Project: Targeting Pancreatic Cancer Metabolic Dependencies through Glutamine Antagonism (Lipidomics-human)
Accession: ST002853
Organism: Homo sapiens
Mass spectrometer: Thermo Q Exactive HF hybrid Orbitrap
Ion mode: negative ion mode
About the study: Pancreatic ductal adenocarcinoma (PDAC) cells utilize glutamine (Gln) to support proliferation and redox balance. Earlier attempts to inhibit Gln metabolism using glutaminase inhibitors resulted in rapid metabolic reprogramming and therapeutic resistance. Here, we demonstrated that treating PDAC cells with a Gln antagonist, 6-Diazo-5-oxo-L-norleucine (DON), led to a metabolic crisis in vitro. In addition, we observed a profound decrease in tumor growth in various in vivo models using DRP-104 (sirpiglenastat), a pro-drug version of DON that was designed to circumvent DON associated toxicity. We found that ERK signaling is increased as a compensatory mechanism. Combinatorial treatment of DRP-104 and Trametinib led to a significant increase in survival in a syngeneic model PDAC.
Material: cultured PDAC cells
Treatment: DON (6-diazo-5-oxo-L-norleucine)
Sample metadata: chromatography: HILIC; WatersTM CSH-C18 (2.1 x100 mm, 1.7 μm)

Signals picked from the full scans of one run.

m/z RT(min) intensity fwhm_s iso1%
150.938 12.91 2.3e4 36 -
121.500 12.91 2.1e4 10 -
77.757 12.91 2.1e4 9 -
71.013 12.94 6.1e4 6 -
133.041 12.96 1.1e5 7 -
132.984 12.96 4.6e4 9 -
114.937 12.96 3.2e4 22 -
77.736 12.96 2.1e4 11 -
94.996 12.98 7.7e4 5 -
262.907 12.98 3.0e4 38 -
76.981 12.98 2.2e4 10 -
90.986 13.00 5.0e4 10 -
76.981 13.00 2.4e4 27 -
77.735 13.00 2.2e4 5 -
236.987 13.03 1.0e5 19 -
222.914 13.03 7.5e4 42 -
94.991 13.03 3.0e4 8 -
121.454 13.03 2.5e4 4 -
143.046 13.03 2.1e4 8 -
89.023 13.05 1.1e5 30 -
121.498 13.05 2.1e4 5 -
121.477 13.05 2.0e4 8 -
94.963 13.07 7.6e4 7 -
72.992 13.07 2.4e4 8 -
90.954 13.10 4.8e4 5 -
121.499 13.10 2.1e4 10 -
96.968 13.12 1.1e5 8 -
256.890 13.12 4.3e4 36 -
196.935 13.12 2.5e4 26 -
164.939 13.14 5.1e4 14 -
190.918 13.14 3.5e4 48 -
165.018 13.16 4.0e4 33 -
150.937 13.16 2.6e4 44 -
94.963 13.19 7.8e4 11 -
162.959 13.19 2.1e4 31 -
77.734 13.19 2.1e4 14 -
77.757 13.21 2.3e4 6 -
132.985 13.23 1.3e5 8 -
96.968 13.23 1.3e5 21 -
179.097 13.23 2.6e4 7 -
172.916 13.23 2.1e4 43 -
121.454 13.26 2.6e4 7 -
76.957 13.26 2.3e4 40 -
77.757 13.28 2.2e4 14 -
94.996 13.30 7.1e4 8 -
114.935 13.30 4.2e4 49 -
77.735 13.30 2.8e4 7 -
118.050 13.30 2.6e4 21 -
77.757 13.30 2.6e4 6 -
114.936 13.32 4.0e4 29 -
90.955 13.32 4.0e4 6 -
121.454 13.32 3.8e4 8 -
121.499 13.32 3.5e4 17 -
94.992 13.32 3.1e4 7 -
121.475 13.32 2.7e4 7 -
163.072 13.35 7.8e4 18 -
77.758 13.35 2.8e4 11 -
162.048 13.35 2.6e4 15 -
77.769 13.35 2.3e4 11 -
126.904 13.35 2.3e4 55 -
239.022 13.35 2.0e4 17 -
94.963 13.37 8.5e4 10 -
587.028 13.37 8.3e4 13 19
125.023 13.37 7.6e4 8 9
121.501 13.37 3.9e4 21 -
360.010 13.37 3.9e4 11 -
602.992 13.37 2.4e4 17 -
146.045 13.37 2.4e4 12 -
77.723 13.37 2.2e4 8 -
97.028 13.37 2.2e4 14 -
121.522 13.37 2.1e4 7 -
282.020 13.40 1.3e5 14 -
366.108 13.40 9.0e4 10 -
282.033 13.40 8.0e4 11 -
278.981 13.40 6.1e4 14 -
121.456 13.40 4.8e4 8 -
243.041 13.40 4.1e4 18 -
77.735 13.40 3.9e4 7 -
121.500 13.40 3.7e4 7 -
77.757 13.40 3.5e4 6 -
121.478 13.40 3.2e4 13 -
290.970 13.40 3.2e4 19 -
219.035 13.40 2.9e4 15 -
406.901 13.40 2.9e4 15 19
177.040 13.40 2.9e4 12 -
170.996 13.40 2.5e4 29 -
77.723 13.40 2.4e4 7 -
77.769 13.40 2.4e4 15 -
205.051 13.40 2.4e4 15 -
438.983 13.40 2.4e4 13 -
361.006 13.42 1.4e5 14 13
256.995 13.42 7.0e4 18 9
99.007 13.42 5.3e4 11 -
141.018 13.42 4.6e4 14 -
121.455 13.42 4.2e4 7 -
77.768 13.42 2.5e4 17 -
419.047 13.42 2.4e4 7 -
485.905 13.42 2.3e4 7 -
169.097 13.42 2.3e4 23 -
159.029 13.42 2.2e4 17 -
221.012 13.44 1.2e5 15 8
242.051 13.44 4.6e4 17 -
77.735 13.44 3.0e4 15 -
117.018 13.44 2.6e4 17 -
77.724 13.44 2.5e4 7 -
219.047 13.44 2.4e4 17 -
121.435 13.44 2.2e4 17 -
275.005 13.44 2.2e4 21 -
91.005 13.44 2.0e4 26 -
285.049 13.47 7.8e4 29 -
125.023 13.47 6.9e4 4 -
241.030 13.47 4.9e4 18 -
107.933 13.47 3.6e4 11 -
121.479 13.47 2.4e4 19 -
121.502 13.47 2.3e4 10 -
85.028 13.47 2.1e4 22 -
161.081 13.47 2.0e4 15 -
114.936 13.49 3.8e4 25 -
112.984 13.49 3.5e4 66 -
77.759 13.49 3.2e4 7 -
77.736 13.49 3.1e4 5 -
177.040 13.49 2.2e4 7 -
118.932 13.49 2.2e4 15 -
485.915 13.49 2.1e4 16 -
74.024 13.49 2.0e4 9 -
322.967 13.49 2.0e4 19 -
165.019 13.51 3.7e4 28 -
121.458 13.51 3.3e4 11 -
402.994 13.55 5.5e4 25 -
90.954 13.55 5.2e4 15 -
94.991 13.55 4.1e4 21 -
125.899 13.58 5.2e4 19 -
163.073 13.58 3.1e4 13 -
173.956 13.58 2.6e4 36 -
174.954 13.60 2.2e4 60 -
94.996 13.62 7.1e4 15 -
90.986 13.62 5.2e4 12 -
114.936 13.62 3.8e4 25 -
77.758 13.65 2.1e4 8 -
112.050 13.67 3.0e4 74 -
114.936 13.69 3.3e4 28 -
425.080 13.72 3.7e4 22 13
173.957 13.72 3.4e4 47 -
429.087 13.72 2.1e4 17 -
180.059 13.74 2.5e4 8 -
94.997 13.76 5.2e4 13 -
94.991 13.76 4.2e4 25 -
96.926 13.76 2.2e4 163 -
373.099 13.79 5.1e4 14 14
235.953 13.79 3.1e4 67 -
134.046 13.79 2.4e4 32 -
150.937 13.79 2.2e4 22 -
125.899 13.81 5.7e4 15 -
161.045 13.81 2.1e4 7 -
107.933 13.83 4.7e4 87 -
505.987 13.83 3.0e4 49 -
94.996 13.85 7.0e4 19 -
134.046 13.85 3.0e4 35 -
121.455 13.85 2.3e4 10 -
313.930 13.88 3.3e4 60 -
121.499 13.88 2.2e4 10 -
172.916 13.90 2.2e4 35 -
90.986 13.92 5.0e4 8 -
90.955 13.92 4.7e4 8 -
125.899 13.92 4.3e4 12 -
173.957 13.97 3.2e4 17 14
94.996 13.99 5.7e4 11 -
116.071 13.99 4.9e4 22 -
252.892 13.99 2.5e4 32 -
121.500 13.99 2.1e4 11 -
296.882 14.02 2.9e4 42 -
402.010 14.04 2.9e4 32 -
121.457 14.04 2.2e4 13 -
262.907 14.06 3.7e4 47 -
122.966 14.06 2.5e4 46 -
112.985 14.06 2.4e4 10 -
222.914 14.09 1.2e5 47 -
164.939 14.09 9.9e4 67 -
94.963 14.09 7.2e4 29 -
256.890 14.09 7.0e4 50 -
190.918 14.09 5.7e4 68 -
162.960 14.09 2.6e4 51 -
150.937 14.11 2.9e4 49 -
154.062 14.13 4.0e4 24 -
114.937 14.15 3.8e4 17 -
232.895 14.15 3.8e4 29 -
196.935 14.15 2.7e4 42 -
112.051 14.15 2.2e4 36 -
117.927 14.18 4.2e4 94 -
173.957 14.18 2.9e4 14 -
121.457 14.20 2.1e4 13 -
128.034 14.27 6.6e4 32 -
115.003 14.27 2.5e4 43 -
94.996 14.30 6.2e4 16 -
121.500 14.30 2.2e4 6 -
94.963 14.32 7.2e4 13 -
90.986 14.32 4.7e4 18 -
158.933 14.37 2.3e4 18 -
218.012 14.37 2.2e4 17 -
125.899 14.41 4.5e4 27 -
